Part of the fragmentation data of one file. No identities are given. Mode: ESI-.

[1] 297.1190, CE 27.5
59.0125	100
71.0125	51
85.0283	16
89.0232	41
101.0232	26
113.0233	17
119.0339	14
135.0651	16
161.0445	8
297.1185	22

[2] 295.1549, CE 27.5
59.0125	56
83.0489	37
109.0648	9
135.0805	16
153.0907	13
181.0863	100
215.1441	11
233.1545	21
277.1446	67
277.1793	9

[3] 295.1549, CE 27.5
59.0125	63
83.0490	42
97.0646	11
135.0806	21
153.0912	14
181.0862	100
215.1438	12
233.1543	25
277.1443	71
295.1548	11

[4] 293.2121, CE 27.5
71.0004	1
179.1434	1
195.1384	12
196.1442	2
205.1228	1
223.1334	10
228.1361	2
256.1314	5
275.2010	9
293.2121	100

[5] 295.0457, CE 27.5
59.0125	17
71.0125	7
87.0074	10
89.0230	6
101.0233	6
103.0026	5
112.9868	8
119.0491	53
149.0082	19
163.0392	100

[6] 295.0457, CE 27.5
59.0125	17
71.0125	7
87.0074	10
89.0230	6
101.0233	6
103.0026	5
112.9868	8
119.0491	53
149.0082	19
163.0392	100

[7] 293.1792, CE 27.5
79.9559	2
96.9589	100
293.1792	73

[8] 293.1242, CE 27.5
59.0125	42
71.0125	27
85.0281	7
85.0646	17
89.0232	25
101.0232	17
113.0231	10
119.0339	9
131.0703	76
293.1241	100

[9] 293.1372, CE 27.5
59.0125	16
71.0125	2
89.0230	3
183.1380	8
211.1333	100
212.1367	6
233.1154	14
293.1382	5

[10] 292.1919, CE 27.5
59.0125	7
71.0126	5
89.0232	4
156.1385	100
157.1418	5
200.1284	7
220.1459	5
221.1541	9
236.1043	5
275.2005	4

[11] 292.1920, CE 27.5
59.0126	4
71.0125	2
89.0232	2
156.1384	100
157.1419	4
200.1285	7
220.1462	2
221.1542	4
236.1047	3
275.2023	2

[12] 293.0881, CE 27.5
59.0125	87
71.0126	100
73.0283	9
85.0283	11
89.0232	92
97.0284	13
101.0234	15
125.0234	32
174.0918	11
206.1185	12

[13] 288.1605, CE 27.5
108.0443	4
109.0283	4
133.0286	2
134.0237	41
135.0319	8
136.0394	37
137.0236	2
176.0343	5
192.0423	4
288.1604	100

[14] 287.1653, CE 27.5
59.0125	2
102.0463	3
115.0542	5
117.0698	100
118.0728	4
125.0960	11
243.1748	2
287.1652	71

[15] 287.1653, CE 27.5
102.0464	3
115.0543	3
117.0699	100
118.0733	4
123.0806	2
125.0961	11
243.1750	7
287.1652	89

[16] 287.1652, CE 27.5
102.0462	4
115.0542	5
117.0698	100
118.0732	5
125.0961	10
287.1652	74

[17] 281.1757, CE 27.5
59.0125	52
71.0489	18
93.0332	13
97.0648	14
167.1070	63
191.0552	39
193.1226	15
211.1333	20
263.1649	60
281.1760	100

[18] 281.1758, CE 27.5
59.0125	7
111.0804	47
125.0962	13
169.0862	100
170.0895	6
183.1019	14
199.0967	6
235.1699	8
263.1652	23
281.1760	42

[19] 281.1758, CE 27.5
59.0124	5
111.0808	4
123.0807	7
125.0962	13
127.1120	5
155.1070	9
219.1749	35
237.1853	12
263.1652	27
281.1758	100

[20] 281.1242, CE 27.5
59.0125	98
71.0125	94
85.0281	36
89.0230	47
101.0232	87
113.0234	37
119.0339	24
150.0411	100
161.0446	54
281.1241	62

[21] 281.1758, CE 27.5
59.0125	12
111.0804	40
125.0960	11
153.0911	7
169.0861	100
171.1022	6
183.1020	19
235.1696	9
263.1648	21
281.1758	36

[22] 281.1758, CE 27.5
59.0125	18
97.0646	14
135.0804	10
151.1120	10
165.0910	8
165.1276	14
219.1749	44
263.1651	100
264.1687	7
281.1758	71

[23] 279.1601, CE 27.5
59.0125	54
95.0490	18
97.0283	22
97.0647	29
137.0963	15
163.1118	32
181.1228	12
217.1592	100
261.1493	25
279.1599	27

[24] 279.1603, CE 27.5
59.0125	52
83.0490	13
95.0490	18
97.0283	21
97.0647	31
163.1119	30
181.1228	13
217.1592	100
261.1490	38
279.1595	42

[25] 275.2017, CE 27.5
59.0125	8
71.0125	1
79.9562	3
117.0332	1
133.0286	1
134.0364	2
177.1641	3
231.1019	2
231.2120	8
275.2015	100

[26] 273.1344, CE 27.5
169.1225	100
170.1258	5
197.1175	23
241.1077	80
242.1115	5

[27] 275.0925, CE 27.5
134.0364	7
172.0522	10
173.0600	7
187.0410	4
187.0757	100
188.0792	6
201.0550	10
202.0629	19
231.1022	24
275.0926	10

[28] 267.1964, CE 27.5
59.0124	5
69.0335	6
71.0125	3
71.0489	11
101.0231	5
161.0441	2
221.1903	4
223.2062	100
224.2091	8
267.1964	54

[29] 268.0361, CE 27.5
63.0227	7
65.0019	4
83.0125	4
107.0127	9
117.0335	9
151.0027	7
211.0395	6
239.0347	7
240.0425	7
268.0375	100

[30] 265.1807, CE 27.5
59.0124	7
121.1013	3
143.0701	3
149.0955	3
151.1118	3
167.1068	50
168.1102	2
195.1019	16
247.1699	21
265.1806	100

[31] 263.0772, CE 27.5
59.0125	100
69.3451	4
69.3494	5

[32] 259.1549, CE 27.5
83.0489	5
93.0337	5
135.0440	10
161.0236	6
163.1118	7
179.0334	4
183.1024	4
209.1176	100
210.1217	8
227.1280	11

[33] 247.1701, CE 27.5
59.0125	22
71.0125	7
83.0489	2
103.0389	3
149.1326	10
175.1483	3
203.1798	31
204.1831	2
229.1590	2
247.1701	100

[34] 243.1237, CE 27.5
97.0281	7
99.0077	20
125.0961	8
163.1122	9
181.1228	26
199.1335	21
207.1022	51
225.1129	100
226.1160	7
243.1237	99

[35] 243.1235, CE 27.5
59.0125	7
99.0076	13
139.1123	5
181.1226	20
183.1017	7
199.1333	47
207.1020	31
225.1127	64
226.1155	6
243.1234	100

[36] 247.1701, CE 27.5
71.0126	1
220.1698	1
247.1701	100

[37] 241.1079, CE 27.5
67.0176	3
68.9970	4
95.0490	9
101.0232	7
127.0390	6
139.0026	6
169.1225	100
170.1260	7
197.1176	19
241.1077	34

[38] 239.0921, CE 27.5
59.0125	100
85.0285	4
95.0491	3
97.0647	4
101.0231	3
135.0806	3
141.0547	8
179.0553	7
195.1019	24
239.0918	18

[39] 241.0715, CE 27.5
67.0176	34
68.9968	56
95.0490	39
101.0232	100
107.0490	30
119.0492	43
127.0390	50
167.0704	37
179.0701	31
241.0709	34

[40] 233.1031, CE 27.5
59.0125	6
74.9894	7
93.0001	4
134.9929	8
149.0087	77
150.0082	4
161.0631	5
217.0717	96
218.0730	11
233.1032	100

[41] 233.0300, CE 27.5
57.0327	8
59.0126	100
70.9134	12
71.0124	21
87.0077	7
93.0333	28
129.0184	13
159.0669	6
173.0449	33
202.1726	6

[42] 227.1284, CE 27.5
83.0489	6
84.0203	3
163.1117	5
165.1276	3
209.1177	100
210.1211	9
227.1283	3

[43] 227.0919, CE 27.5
67.0176	22
68.9968	46
69.0332	2
101.0232	100
102.0265	3
127.0390	39
209.1174	2
227.0921	7

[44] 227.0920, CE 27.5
67.0176	22
68.9968	47
69.0332	3
101.0232	100
102.0266	2
127.0390	38
209.1175	2
227.0919	6

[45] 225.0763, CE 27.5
67.0176	6
68.9969	44
95.0126	5
101.0232	100
102.0267	3
123.0440	18
125.0234	4
127.0388	5
155.0338	10
225.0765	12

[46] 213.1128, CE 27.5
151.1119	12
169.1226	100
170.1260	6
213.1130	15

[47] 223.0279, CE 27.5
59.0124	1
59.9659	1
74.9894	15
93.0001	9
149.0087	13
150.0092	1
150.9879	1
206.9964	5
208.0369	1
223.0278	100

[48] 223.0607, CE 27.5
67.0176	10
68.9969	63
69.0333	100
101.0232	76
119.0493	10
121.0285	37
127.0390	19
147.0443	13
149.0234	18
179.0707	11

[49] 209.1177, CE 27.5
57.0332	3
59.0125	100
97.0646	3
109.0648	3
121.0283	4
165.1275	4
209.1177	14

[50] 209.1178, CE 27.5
59.0124	2
61.9869	2
83.0489	2
121.0285	35
124.0394	2
137.0597	2
139.0027	2
165.1274	2
179.0341	2
209.1179	100

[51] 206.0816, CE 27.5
58.0285	36
70.0285	14
72.0077	6
91.0540	9
147.0441	39
164.0708	100
165.0741	4
177.0184	3
192.0421	3
206.0816	32

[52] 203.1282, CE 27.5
127.1118	12
155.1068	8
157.1224	49
158.1258	3
185.1177	1
201.1127	1
203.1282	100

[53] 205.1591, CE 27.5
59.0124	1
161.0599	1
189.1273	2
205.1591	100

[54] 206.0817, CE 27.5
58.0285	42
70.0285	13
72.0079	7
75.0073	6
91.0541	6
147.0442	41
164.0708	100
177.0185	29
192.0421	25
206.0815	32

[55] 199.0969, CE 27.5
73.0281	3
137.0961	8
155.1068	100
156.1102	7
199.0968	6

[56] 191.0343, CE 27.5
85.0282	14
87.0076	9
93.0334	4
111.0077	16
119.0493	2
121.0285	100
122.0317	4
147.0443	6
191.0349	8

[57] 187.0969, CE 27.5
57.0333	4
59.0125	3
97.0647	11
123.0806	5
125.0962	100
126.0995	6
143.1067	2
145.0861	3
169.0864	3
187.0970	43

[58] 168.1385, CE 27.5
58.0285	100
125.0233	5
168.1382	8

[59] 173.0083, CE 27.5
67.0176	6
71.0125	16
85.0282	58
93.0333	6
99.0074	7
111.0076	100
129.0183	9
142.9977	7
154.9977	11
173.0085	7

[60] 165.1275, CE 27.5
57.0332	9
91.0175	6
93.0333	10
109.0284	9
111.0800	6
121.0284	100
123.0443	8
137.0233	12
150.0312	19
165.1276	31

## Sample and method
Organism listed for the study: Lonicera japonica
Acquired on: Q Exactive
Dataset: Reference metabolome of Lonicera japonica, several tissues, redundant spectra removed
